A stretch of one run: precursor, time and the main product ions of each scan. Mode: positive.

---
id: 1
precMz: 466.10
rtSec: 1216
m_z: [464.07,466.20]
relInt: [100,20]

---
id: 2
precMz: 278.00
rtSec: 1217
m_z: [261.12,275.91,276.13,277.91,278.20]
relInt: [33,20,35,100,65]

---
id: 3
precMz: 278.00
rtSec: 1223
m_z: [276.11,278.12]
relInt: [54,100]

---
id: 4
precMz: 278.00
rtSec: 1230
m_z: [276.14,278.16]
relInt: [60,100]

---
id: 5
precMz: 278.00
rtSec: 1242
m_z: [275.77,276.18,278.13]
relInt: [22,43,100]

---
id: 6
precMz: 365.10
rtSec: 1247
m_z: [365.10,365.24]
relInt: [100,43]

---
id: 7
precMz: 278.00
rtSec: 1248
m_z: [275.78,276.02,278.04,278.23]
relInt: [37,28,100,33]

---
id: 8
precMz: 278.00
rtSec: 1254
m_z: [150.99,276.10,278.05,278.13]
relInt: [5,100,70,9]

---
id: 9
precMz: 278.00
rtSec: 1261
m_z: [150.99,276.18,278.10]
relInt: [4,89,100]

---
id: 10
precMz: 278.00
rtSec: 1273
m_z: [275.90,277.95,278.21]
relInt: [89,100,97]

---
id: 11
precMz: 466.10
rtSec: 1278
m_z: [464.64,465.31,466.01]
relInt: [7,76,100]

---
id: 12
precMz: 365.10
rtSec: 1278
m_z: [363.16,365.20]
relInt: [100,5]

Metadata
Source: Heteropterys umbellata
Acquired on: Amazon SL (Bruker Daltonics amaZon series)
Study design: Stems (bark) and leaves of Heteropterys umbellata collected in two Brazilian states were extracted and analysed by LC-MS/MS in MRM mode to quantify isolated compounds. Runs also cover method validation: linearity, recovery and blanks.
Run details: method: LC-MS/MS MRM positive mode, ion trap; material: leaves; extract: 80% ethanol
Title: Quantification and validation (MRM) of analysis - compounds isolated from Heteropterys umbellata (Malpighiaceae)
Repository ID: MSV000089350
